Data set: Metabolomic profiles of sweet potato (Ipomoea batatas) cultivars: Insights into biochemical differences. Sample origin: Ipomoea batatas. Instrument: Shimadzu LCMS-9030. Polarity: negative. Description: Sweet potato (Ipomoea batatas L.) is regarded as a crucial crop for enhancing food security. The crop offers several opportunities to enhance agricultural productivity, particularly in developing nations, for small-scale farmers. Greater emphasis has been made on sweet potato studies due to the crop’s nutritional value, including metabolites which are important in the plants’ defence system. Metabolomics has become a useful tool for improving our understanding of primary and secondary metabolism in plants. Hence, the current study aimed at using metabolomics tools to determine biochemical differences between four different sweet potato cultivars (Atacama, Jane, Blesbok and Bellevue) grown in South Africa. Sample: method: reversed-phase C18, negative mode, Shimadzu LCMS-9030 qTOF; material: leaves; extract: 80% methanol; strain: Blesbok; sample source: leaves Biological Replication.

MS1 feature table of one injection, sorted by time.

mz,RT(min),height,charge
609.221,4.04,1.9e3,-
508.292,4.04,1.8e3,1
520.243,4.04,1.5e3,-
475.256,4.04,1.4e3,-
610.218,4.04,1.4e3,-
329.112,4.04,1.1e3,-
675.136,4.04,1.0e3,-
515.594,4.04,1.0e3,-
550.168,4.04,8.8e2,-
287.150,4.04,2.5e3,-
623.238,4.04,2.4e3,1
787.158,4.04,2.0e3,-
333.139,4.04,1.3e3,-
869.217,4.04,1.3e3,-
484.154,4.04,1.0e3,-
769.407,4.04,1.0e3,-
695.291,4.04,1.0e3,-
705.148,4.04,1.0e3,-
307.086,4.04,8.1e2,-
681.278,4.05,3.3e3,-
435.094,4.05,2.1e3,-
415.198,4.05,1.7e3,-
309.102,4.05,1.4e3,-
516.226,4.05,1.2e3,-
537.209,4.05,1.2e3,-
450.213,4.05,9.9e2,-
339.052,4.05,9.8e2,-
452.140,4.05,9.3e2,-
585.348,4.05,8.5e2,-
347.171,4.05,8.3e2,-
547.216,4.05,2.7e3,-
477.234,4.05,1.6e3,-
562.130,4.05,1.2e3,-
903.445,4.05,1.0e3,-
435.223,4.05,1.0e3,-
409.208,4.05,1.0e3,-
431.192,4.06,1.5e3,-
539.226,4.06,1.4e3,-
539.112,4.06,1.3e3,-
397.151,4.06,1.0e3,-
546.175,4.06,2.2e3,-
495.151,4.06,2.2e3,1
385.151,4.06,1.6e3,-
682.282,4.06,1.4e3,-
515.666,4.06,9.8e2,-
639.137,4.06,9.2e2,-
543.209,4.06,9.1e2,-
821.324,4.06,1.5e3,-
457.246,4.06,1.4e3,-
829.297,4.06,1.3e3,-
187.098,4.06,9.6e2,-
837.286,4.06,9.4e2,-
615.110,4.06,8.6e2,-
287.096,4.07,2.9e3,-
803.225,4.07,2.3e3,1
451.164,4.07,1.7e3,-
525.198,4.07,1.1e3,-
452.078,4.07,1.0e3,-
608.227,4.07,9.6e2,-
930.323,4.07,9.2e2,-
695.202,4.07,9.2e2,1
551.255,4.07,9.1e2,-
634.224,4.07,8.2e2,-
563.216,4.07,8.1e2,-
455.157,4.07,8.1e2,-
708.203,4.07,3.1e3,-
652.217,4.07,2.4e3,1
819.314,4.07,1.7e3,1
592.254,4.07,1.5e3,-
653.217,4.07,1.4e3,-
565.232,4.07,1.2e3,-
765.260,4.07,1.1e3,-
475.123,4.07,1.1e3,-
516.250,4.07,2.0e3,-
441.178,4.07,1.6e3,1
289.076,4.07,1.5e3,-
469.172,4.07,1.3e3,-
610.210,4.07,1.3e3,-
457.209,4.07,1.3e3,-
495.191,4.07,1.2e3,-
521.201,4.07,1.2e3,-
683.229,4.07,1.1e3,-
543.245,4.07,9.0e2,-
515.457,4.07,8.2e2,-
417.213,4.08,3.1e3,1
413.113,4.08,2.2e3,-
389.182,4.08,2.0e3,-
515.228,4.08,1.7e3,-
637.247,4.08,1.5e3,-
445.188,4.08,1.3e3,-
515.899,4.08,1.1e3,-
515.832,4.08,8.1e2,-
636.239,4.08,2.3e3,-
229.144,4.08,1.6e3,-
547.146,4.08,1.4e3,-
459.130,4.08,1.2e3,-
566.217,4.08,1.1e3,-
779.318,4.08,1.1e3,-
512.097,4.08,9.6e2,-
331.123,4.08,8.3e2,-
523.185,4.08,8.3e2,-
551.099,4.08,8.2e2,-
457.115,4.09,3.0e3,1
741.245,4.09,1.3e3,-
565.193,4.09,1.1e3,-
469.217,4.09,1.1e3,-
867.315,4.09,1.0e3,-
661.157,4.09,1.0e3,-
545.262,4.09,2.5e3,-
633.219,4.09,1.7e3,-
515.621,4.09,1.3e3,-
769.334,4.09,1.1e3,-
387.163,4.09,9.5e2,-
721.234,4.09,9.4e2,-
437.146,4.09,1.8e3,-
509.206,4.09,1.7e3,-
446.154,4.09,1.6e3,-
534.173,4.09,1.1e3,-
524.205,4.09,9.6e2,-
557.172,4.09,9.1e2,-
589.247,4.10,2.5e3,1
501.140,4.10,1.7e3,-
593.268,4.10,1.5e3,-
249.061,4.10,1.3e3,-
697.215,4.10,1.3e3,-
751.229,4.10,1.1e3,-
551.246,4.10,9.9e2,-
521.194,4.10,9.2e2,-
647.142,4.10,9.2e2,-
555.211,4.10,9.1e2,-
801.339,4.10,2.9e3,1
791.355,4.10,2.6e3,1
753.210,4.10,1.3e3,-
433.245,4.10,1.1e3,-
567.119,4.10,1.1e3,-
789.245,4.10,1.0e3,-
931.324,4.10,1.0e3,-
507.188,4.10,9.8e2,-
516.223,4.10,8.3e2,-
601.178,4.10,2.2e3,-
967.273,4.10,1.7e3,1
945.252,4.10,1.5e3,1
793.365,4.10,1.4e3,1
755.223,4.10,8.6e2,-
847.310,4.10,8.2e2,-
839.353,4.11,1.8e3,-
547.220,4.11,1.8e3,-
763.278,4.11,1.1e3,-
827.227,4.11,9.5e2,-
727.261,4.11,8.2e2,-
269.088,4.11,3.4e3,-
451.073,4.11,2.2e3,-
897.252,4.11,1.3e3,-
525.165,4.11,8.7e2,-
767.216,4.12,1.5e3,-
357.100,4.12,1.4e3,-
925.354,4.12,1.3e3,-
879.368,4.12,1.3e3,-
659.271,4.12,9.6e2,-
907.236,4.12,8.7e2,-
799.252,4.12,2.6e3,-
809.254,4.12,1.3e3,-
835.253,4.12,1.2e3,-
553.134,4.12,1.2e3,-
913.263,4.12,1.1e3,-
824.275,4.12,9.9e2,-
747.328,4.12,9.2e2,-
592.264,4.12,8.7e2,-
314.983,4.12,3.4e3,-
809.309,4.12,1.6e3,1
451.087,4.12,1.3e3,-
819.255,4.12,1.1e3,-
521.204,4.12,9.8e2,-
685.089,4.12,9.5e2,-
955.403,4.13,1.4e3,1
602.183,4.13,1.1e3,-
601.209,4.13,9.2e2,-
290.211,4.13,8.9e2,-
869.330,4.13,2.6e3,1
411.167,4.13,2.1e3,-
413.147,4.13,1.7e3,-
462.996,4.13,1.7e3,-
788.290,4.13,1.7e3,-
475.156,4.13,1.7e3,-
707.110,4.13,1.4e3,-
413.219,4.13,1.4e3,-
933.119,4.13,1.1e3,1
949.150,4.13,1.0e3,-
641.249,4.13,8.2e2,-
416.990,4.14,3.2e3,-
813.007,4.14,2.6e3,1
893.184,4.14,1.7e3,1
707.295,4.14,1.6e3,-
593.132,4.14,1.2e3,-
975.227,4.14,1.1e3,1
800.256,4.14,1.1e3,-
555.152,4.14,1.0e3,-
823.557,4.14,2.4e3,1
893.331,4.14,1.6e3,1
579.282,4.14,1.4e3,-
499.217,4.14,1.3e3,-
789.287,4.14,1.1e3,-
629.129,4.14,1.0e3,-
567.210,4.15,1.6e3,-
643.208,4.15,1.5e3,-
177.056,4.15,1.1e3,-
536.188,4.15,9.1e2,-
534.166,4.15,8.8e2,-
971.398,4.15,8.3e2,-
373.187,4.15,3.1e3,1
485.165,4.15,1.0e3,-
708.301,4.15,8.9e2,-
999.226,4.15,8.1e2,-
396.336,4.15,8.4e2,-
398.010,4.16,1.7e3,-
723.647,4.16,1.4e3,-
499.172,4.16,1.2e3,-
837.348,4.16,1.1e3,-
536.222,4.16,9.6e2,-
409.209,4.16,9.4e2,-
535.184,4.16,2.2e3,-
333.109,4.16,1.6e3,-
667.320,4.16,9.4e2,-
640.344,4.16,9.0e2,-
799.286,4.17,1.8e3,1
970.625,4.17,1.7e3,1
553.194,4.17,2.2e3,-
725.347,4.17,2.0e3,-
740.233,4.17,1.4e3,1
536.254,4.17,1.3e3,-
395.113,4.17,1.2e3,-
460.228,4.17,1.2e3,-
711.397,4.17,1.5e3,-
364.177,4.18,1.9e3,-
965.601,4.18,8.3e2,-
537.201,4.18,1.3e3,-
677.331,4.18,1.2e3,-
459.187,4.18,8.6e2,-
773.497,4.18,8.3e2,-
596.310,4.19,1.6e3,2
418.191,4.19,1.1e3,-
601.194,4.19,8.1e2,-
775.475,4.19,2.1e3,1
537.257,4.19,1.4e3,-
905.184,4.19,1.0e3,-
726.347,4.19,9.0e2,-
637.290,4.19,8.9e2,-
725.354,4.19,2.0e3,-
389.255,4.19,1.3e3,-
533.205,4.19,1.2e3,-
432.203,4.19,9.2e2,-
583.207,4.19,8.9e2,-
721.220,4.20,1.8e3,1
622.311,4.20,1.1e3,-
515.215,4.20,1.0e3,-
691.264,4.20,9.8e2,-
398.132,4.20,9.3e2,-
895.270,4.20,8.8e2,-
791.492,4.20,2.5e3,1
887.452,4.20,2.0e3,1
725.340,4.20,2.0e3,-
725.209,4.20,1.1e3,-
554.198,4.20,9.4e2,-
989.624,4.20,1.4e3,1
725.247,4.20,1.1e3,-
525.234,4.20,9.9e2,-
392.993,4.20,8.5e2,-
739.230,4.21,2.6e3,-
741.497,4.21,1.9e3,1
275.114,4.21,1.4e3,-
589.234,4.21,9.9e2,-
314.988,4.21,8.8e2,-
515.220,4.22,1.4e3,-
715.625,4.22,1.3e3,-
436.234,4.22,9.7e2,-
641.248,4.22,8.9e2,-
519.242,4.22,8.3e2,-
578.271,4.22,2.0e3,-
467.213,4.22,1.8e3,-
459.261,4.22,1.5e3,-
677.252,4.22,1.2e3,-
687.263,4.22,1.1e3,-
789.483,4.22,8.1e2,-
569.225,4.22,2.6e3,-
330.135,4.22,1.7e3,-
761.265,4.22,1.2e3,-
660.276,4.22,1.2e3,-
441.171,4.22,1.2e3,-
715.358,4.22,9.0e2,-
335.117,4.23,1.3e3,-
319.167,4.23,1.0e3,-
593.223,4.23,8.4e2,-
513.202,4.23,2.2e3,-
737.216,4.23,1.7e3,-
595.204,4.23,1.6e3,-
689.285,4.23,1.3e3,-
699.269,4.23,9.4e2,-
695.368,4.23,9.4e2,-
437.147,4.23,2.7e3,1
501.235,4.23,2.6e3,1
611.178,4.23,1.7e3,-
517.230,4.23,1.3e3,-
557.261,4.23,1.2e3,-
511.257,4.23,1.0e3,-
373.260,4.23,1.0e3,-
639.266,4.23,8.4e2,-
451.210,4.24,1.6e3,-
769.242,4.24,1.4e3,1
563.308,4.24,1.2e3,-
797.285,4.24,1.0e3,-
724.246,4.24,9.9e2,-
521.205,4.24,9.6e2,-
751.284,4.24,2.4e3,1
661.253,4.24,2.3e3,-
561.192,4.24,1.2e3,-
441.168,4.24,1.2e3,-
417.066,4.24,1.1e3,-
609.314,4.24,1.1e3,-
649.306,4.24,9.6e2,-
615.265,4.24,8.6e2,-
617.225,4.24,2.7e3,1
675.268,4.24,1.9e3,1
623.329,4.24,1.5e3,-
703.262,4.24,1.2e3,-
711.288,4.24,1.1e3,-
659.236,4.24,1.0e3,-
375.275,4.24,8.1e2,-
291.092,4.25,1.2e3,-
382.015,4.25,1.1e3,-
570.229,4.25,9.6e2,-
549.328,4.25,8.5e2,-
455.160,4.25,3.4e3,1
467.139,4.25,2.1e3,-
701.281,4.25,2.0e3,1
462.243,4.25,2.0e3,-
648.284,4.25,8.6e2,-
531.116,4.25,8.3e2,-
895.141,4.26,1.9e3,1
621.255,4.26,1.8e3,-
298.988,4.26,1.5e3,-
806.336,4.26,1.5e3,-
595.278,4.26,1.2e3,-
733.279,4.26,9.0e2,-
519.245,4.26,8.7e2,-
507.247,4.26,8.4e2,-
621.286,4.26,2.3e3,-
673.252,4.26,1.4e3,-
662.256,4.26,1.2e3,-
547.220,4.26,1.2e3,-
531.226,4.26,1.0e3,-
523.220,4.26,9.6e2,-
509.205,4.26,9.0e2,-
685.250,4.26,8.2e2,-
515.248,4.26,2.4e3,-
581.217,4.26,1.8e3,-
591.209,4.26,1.7e3,-
545.297,4.26,8.5e2,-
617.263,4.27,2.4e3,1
603.289,4.27,1.6e3,-
517.266,4.27,1.2e3,-
953.186,4.27,1.0e3,-
615.253,4.27,8.2e2,-
479.197,4.27,1.8e3,-
751.231,4.27,1.6e3,1
637.288,4.27,1.1e3,-
503.195,4.27,1.1e3,-
631.242,4.27,1.0e3,-
659.273,4.27,2.1e3,-
457.175,4.27,1.7e3,-
515.219,4.27,1.4e3,-
561.276,4.27,9.9e2,-
654.351,4.27,9.7e2,-
599.216,4.27,9.5e2,-
449.146,4.27,8.2e2,-
447.001,4.28,2.8e3,-
299.056,4.28,2.6e3,-
473.231,4.28,2.2e3,-
783.258,4.28,2.1e3,1
621.313,4.28,1.5e3,-
533.240,4.28,2.5e3,-
571.237,4.28,1.3e3,-
400.995,4.28,1.2e3,-
775.285,4.28,1.1e3,-
595.145,4.28,1.0e3,-
613.245,4.28,8.7e2,-
629.227,4.28,8.3e2,-
659.238,4.29,9.3e2,-
807.339,4.29,8.2e2,-
453.222,4.29,2.9e3,-
464.259,4.29,1.9e3,1
571.289,4.29,8.9e2,-
625.419,4.29,8.5e2,-
597.222,4.29,1.4e3,-
409.118,4.29,1.3e3,-
561.197,4.29,1.0e3,-
622.206,4.29,9.9e2,-
641.222,4.29,9.0e2,-
454.174,4.30,1.0e3,-
657.258,4.30,1.7e3,1
545.204,4.30,1.1e3,-
